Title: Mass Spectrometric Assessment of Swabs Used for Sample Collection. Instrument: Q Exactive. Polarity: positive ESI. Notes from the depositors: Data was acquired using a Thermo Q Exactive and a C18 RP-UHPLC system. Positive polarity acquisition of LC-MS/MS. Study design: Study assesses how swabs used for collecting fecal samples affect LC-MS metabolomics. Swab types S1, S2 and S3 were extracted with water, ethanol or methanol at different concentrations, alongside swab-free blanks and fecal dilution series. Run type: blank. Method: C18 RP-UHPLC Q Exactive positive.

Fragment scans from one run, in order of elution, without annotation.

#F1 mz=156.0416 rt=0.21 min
156.0423=100.0
74.0967=16.7
113.9638=14.2
130.0631=12.4
72.9374=10.2
131.9744=9.3
90.9477=4.3
131.0191=3.4
132.9582=2.5
128.0194=2.3
105.0033=2.0
119.0193=2.0
84.9597=1.7
96.9689=1.6

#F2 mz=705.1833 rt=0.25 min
543.1326=100.0
705.1885=80.2
423.0816=54.7
485.3050=33.6
544.1353=14.1
486.3070=13.6
363.0605=10.6
200.9750=4.9
279.0395=4.7
152.9356=4.3
424.0870=4.2

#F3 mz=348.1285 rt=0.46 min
216.0884=100.0
348.1328=58.2
303.1089=24.2
203.0930=9.6
214.0616=8.8
173.0125=8.3
191.0230=7.6
188.0824=7.3
176.0821=4.8
189.0068=4.4

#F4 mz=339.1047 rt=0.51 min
339.1065=100.0
70.0653=7.7
87.0441=6.4
181.0495=5.5
69.0338=4.6
321.1484=4.5
123.0433=4.2
137.0597=4.2
175.0877=3.8
88.1011=3.6
97.0288=3.4
226.7711=3.4
124.0757=3.3
81.0340=3.2

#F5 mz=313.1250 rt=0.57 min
313.1255=100.0
70.0655=6.1
180.0882=6.1
295.0786=5.6
215.0588=5.1
191.0591=5.0
181.0495=4.8
280.1565=4.0
295.1188=3.9
116.0703=3.6
151.0386=3.5
230.8147=3.3
97.0287=3.1
166.9838=3.0

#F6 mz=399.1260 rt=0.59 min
399.1233=100.0
327.8589=7.5
215.0225=6.5
75.0486=5.0

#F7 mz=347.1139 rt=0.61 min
207.0317=100.0
205.0161=43.7
130.9792=42.7
148.9897=40.6
213.0215=21.4
146.9740=18.6
187.0056=13.3
215.0897=12.0
231.0320=11.9
303.0885=8.4
189.0211=8.0
208.0344=4.4

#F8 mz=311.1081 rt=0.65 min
311.1100=100.0
70.0655=12.5
231.0322=6.6
97.0649=5.4
275.0915=5.3
153.1522=5.2

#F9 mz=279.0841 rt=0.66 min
186.9692=100.0
174.9687=73.6
161.0602=60.0
164.0594=54.4
219.1399=50.5
120.9974=49.7
139.8942=46.5
55.9980=45.7
57.9407=41.0

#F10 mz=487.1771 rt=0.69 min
487.1794=100.0
205.0478=13.7
250.0810=11.7
113.0212=7.8
259.0763=7.3
456.1758=6.0
120.9778=5.8
228.2096=5.5
150.0708=5.3
143.9232=5.3
83.9355=5.0

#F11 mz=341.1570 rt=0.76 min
341.1579=100.0
292.0679=4.7
243.1604=4.7
213.9660=4.3
51.9060=4.0
70.0654=3.9

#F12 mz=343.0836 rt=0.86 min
215.0368=100.0
125.0962=11.9
217.0751=8.1
144.9954=6.7
181.0502=6.6

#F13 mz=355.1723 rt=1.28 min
355.1729=100.0
271.0316=8.1
200.1766=6.3
62.0378=5.6

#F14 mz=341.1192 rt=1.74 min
341.1194=100.0
103.0398=3.6
301.1259=3.5
265.1782=2.8
150.1235=2.7
143.1594=2.4

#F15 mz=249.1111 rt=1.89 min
249.1108=100.0
151.0392=17.7
159.0807=14.4
189.0913=13.1
187.0759=6.7
231.1025=6.1
131.0857=5.5
145.0653=4.8
161.0960=4.7
129.0700=4.6
203.0701=4.4
189.1279=3.9
146.0739=3.9
175.1125=3.8

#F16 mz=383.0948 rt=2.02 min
383.0939=100.0
97.0289=4.5
81.0703=4.0
181.0504=3.4
85.1049=3.3
83.1101=3.2
57.0363=2.8

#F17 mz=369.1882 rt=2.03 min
369.1894=100.0
351.1796=3.0
275.8387=1.7

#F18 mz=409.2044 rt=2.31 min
409.2064=100.0
391.1944=78.4
278.1610=18.4
392.1990=5.0

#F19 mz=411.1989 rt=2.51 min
278.1612=100.0
411.2006=83.9
279.1642=27.7
136.0624=6.0
89.0597=5.1
129.0545=4.6

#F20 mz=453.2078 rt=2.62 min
453.2066=100.0
435.2224=15.7
167.0697=3.1
181.0489=2.8
233.0685=2.5
184.0727=2.1
436.2238=1.8
95.0485=1.6
207.0541=1.5
155.0701=1.5
440.7548=1.4
237.2347=1.3
163.0254=1.3
259.9874=1.3

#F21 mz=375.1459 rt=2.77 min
215.0367=100.0
233.0473=78.3
375.1468=39.0
151.0205=9.6
217.0742=8.2
251.0575=6.6
216.0405=5.3
197.0257=4.8

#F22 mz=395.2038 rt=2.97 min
395.2076=100.0
249.1124=5.4
125.0962=5.2
109.0649=4.8
377.1956=4.7
71.0495=4.4
133.1015=4.3
95.0493=4.1
99.0444=3.5
209.1179=3.5
127.1119=3.4
163.1118=3.3
95.0856=3.3
181.0499=3.0

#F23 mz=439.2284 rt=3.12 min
439.2300=100.0
70.0656=5.8
167.0702=5.2
87.0441=5.1
107.0855=4.4
137.0587=4.0
95.0491=3.7
133.0867=3.6
104.1072=3.3
184.0734=3.2
147.0804=3.1
242.9289=3.1
95.0856=3.1
149.0604=2.8

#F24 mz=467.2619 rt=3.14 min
467.2643=100.0
449.2575=5.2
109.0652=4.3
107.0859=4.2
251.1265=3.5
89.0600=3.3
167.0695=3.3
111.0802=3.2
95.0493=3.0
276.7259=2.8
396.4168=2.7
221.9935=2.7
112.1300=2.6
195.0083=2.6

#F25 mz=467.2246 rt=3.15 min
449.2540=100.0
149.0595=95.5
125.0966=85.6
409.2239=84.0
184.0748=71.4
288.2256=67.7
314.9538=67.5
105.0700=65.1
81.0340=62.2
64.0278=61.1
149.1808=58.8
89.0602=58.2

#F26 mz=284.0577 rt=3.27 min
261.0422=100.0
243.0316=8.8
187.0055=8.4
225.0213=7.5
262.0452=5.8

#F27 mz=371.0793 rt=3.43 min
283.0262=100.0
265.0157=64.9
150.9842=43.8
197.0123=43.1
239.0003=42.6
212.9846=33.3
105.0335=27.2
220.9897=18.4
267.0540=17.8
215.0228=13.9
371.0803=13.1
179.0014=8.5
194.9738=8.0
284.0291=6.6

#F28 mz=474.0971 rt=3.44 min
149.0600=100.0
283.0263=13.2
105.0336=11.6
265.0158=7.5
239.0004=5.2
150.0633=4.5
150.9843=4.1

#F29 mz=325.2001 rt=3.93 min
325.1988=100.0
71.0496=26.0
127.1117=22.6
95.0856=20.7
109.1012=20.3
99.0441=19.9
155.1069=19.3
81.0701=18.8
123.0803=16.7
119.0858=15.5
111.0807=14.3
107.0857=14.2
137.0962=13.7
307.1899=13.5

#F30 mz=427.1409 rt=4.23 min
311.0575=100.0
253.0159=55.4
130.9791=38.0
235.0054=30.4
293.0470=28.5
150.9843=22.5
148.9897=21.4
105.0336=12.6
212.9846=11.7
209.0261=8.5
59.0496=8.4
182.9741=7.7
312.0602=7.0
191.0155=5.5

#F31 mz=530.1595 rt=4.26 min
163.0755=100.0
105.0336=41.2
311.0573=29.3
253.0158=17.2
316.0030=16.7
235.0054=11.1
130.9791=10.0
293.0468=9.0
148.9896=6.0
150.9844=5.7
164.0788=4.9
414.0757=4.9

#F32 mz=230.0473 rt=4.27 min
148.9898=100.0
130.9792=81.8
207.0318=45.9
146.9741=22.2
105.0336=11.7
72.9374=10.6
187.0055=9.0
205.0161=8.7
116.9635=7.5
90.9479=6.9
164.9846=5.8
67.0547=5.6

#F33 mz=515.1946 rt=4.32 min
295.0851=100.0
197.0122=95.9
215.0227=31.3
191.0594=17.6
313.0959=15.9
179.0017=14.9
189.0439=12.5
399.1113=10.7
296.0879=5.9
277.0752=4.9
209.0696=4.7
89.0599=4.2
133.0171=4.1

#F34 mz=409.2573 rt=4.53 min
409.2634=100.0
99.0441=24.6
107.0855=17.7
109.1012=16.1
123.0807=15.9
125.0964=14.9
133.1017=14.7
155.1066=10.1
93.0700=9.2
81.0700=9.2
71.0495=9.1
153.0912=8.8
97.0648=8.5
95.0860=8.3

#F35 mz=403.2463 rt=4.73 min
81.0701=100.0
105.0335=89.1
125.0964=86.4
107.0859=75.0
119.0857=73.0
83.0491=71.9
149.0605=65.1
93.0699=65.0
71.0496=64.5
145.1018=63.7
95.0854=62.6
55.0549=56.7
121.0649=54.2
233.1544=53.8

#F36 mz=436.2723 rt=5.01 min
93.0698=100.0
107.0856=96.7
71.0857=92.5
109.0652=89.4
125.0961=89.1
105.0337=88.3
95.0855=86.0
99.0444=79.3
249.1468=78.9
209.1163=77.4
119.0857=65.0
133.1012=64.3
137.0963=62.3
191.1044=61.0

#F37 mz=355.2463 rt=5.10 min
355.2456=100.0
95.0856=3.4
149.0604=3.3
71.0858=3.2
105.0336=3.1
172.1328=3.0
125.0959=2.9
109.1011=2.5
99.0440=2.5
243.0657=2.4
81.0698=2.3
111.0805=2.2
93.0695=2.2
99.0807=2.2

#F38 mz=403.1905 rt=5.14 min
229.0263=100.0
185.0000=63.0
149.0598=13.1
241.0631=10.5
211.0161=10.1
105.0332=8.6
109.1014=5.5
385.1218=5.1
133.1013=4.8
203.0107=4.6
123.0808=4.5
230.0303=4.2

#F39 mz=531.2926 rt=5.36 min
531.2963=100.0
233.0789=35.6
73.0287=27.8
149.0595=24.9
105.0343=23.9
89.0598=21.5
107.0862=21.0
471.8906=19.4
123.0811=17.6
406.8463=16.8
93.0698=15.7
191.8643=14.6
81.0701=14.0
61.0684=12.8

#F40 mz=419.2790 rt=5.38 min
89.0598=100.0
69.0703=55.3
133.0860=51.9
83.0856=27.4
97.1014=26.8
111.1167=24.8
57.0703=21.0
55.0547=20.2
81.0702=13.6
85.1013=13.4
71.0859=13.2
95.0858=8.1
239.1477=5.8
109.1011=5.6

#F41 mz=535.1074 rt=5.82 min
149.0599=100.0
105.0336=40.1
283.0264=32.3
265.0160=22.1
239.0004=12.6
150.9846=10.9
343.0272=8.3
212.9854=6.5
150.0632=4.9
220.9896=4.1

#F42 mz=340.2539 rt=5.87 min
340.2539=100.0
81.0702=4.0
95.0854=2.9
105.0339=2.4
269.1358=2.3
97.1017=2.3
69.0702=2.3

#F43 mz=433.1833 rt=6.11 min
405.1625=100.0
387.1514=35.3
406.1657=11.6
423.1741=10.0
351.1319=5.2
369.1436=4.6
98.9844=4.3

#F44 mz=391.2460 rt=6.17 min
387.1517=100.0
391.2462=55.4
149.0235=23.8
369.1432=7.0
351.1225=4.8
89.0596=4.7
360.8214=4.6
81.0703=4.5
333.3052=4.1

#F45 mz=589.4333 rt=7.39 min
589.4336=100.0
409.3465=15.2
89.0601=4.2
586.1033=2.9
307.7212=2.8

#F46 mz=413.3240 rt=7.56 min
413.3253=100.0
395.3681=3.9
81.0702=3.5
95.0857=2.9
158.0814=2.6
92.0730=2.0
106.8692=2.0
57.0705=1.8

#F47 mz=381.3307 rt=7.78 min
381.3299=100.0
129.0480=23.3
145.0428=21.6
91.9321=5.1
115.0431=4.6
147.0929=4.4
63.0001=4.1
122.1475=3.9
62.9207=3.5

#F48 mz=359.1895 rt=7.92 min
229.0019=100.0
227.0221=76.4
359.1891=53.1
211.0283=38.0
247.0131=23.4
213.0068=20.4
197.0117=9.1
130.0633=5.1
207.0427=5.0
225.7767=4.7

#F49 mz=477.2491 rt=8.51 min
149.0598=100.0
105.0336=31.1
389.1963=16.5
98.9843=6.8

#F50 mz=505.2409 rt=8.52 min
505.2424=100.0
311.2985=5.6
59.0497=4.8
89.0598=4.4
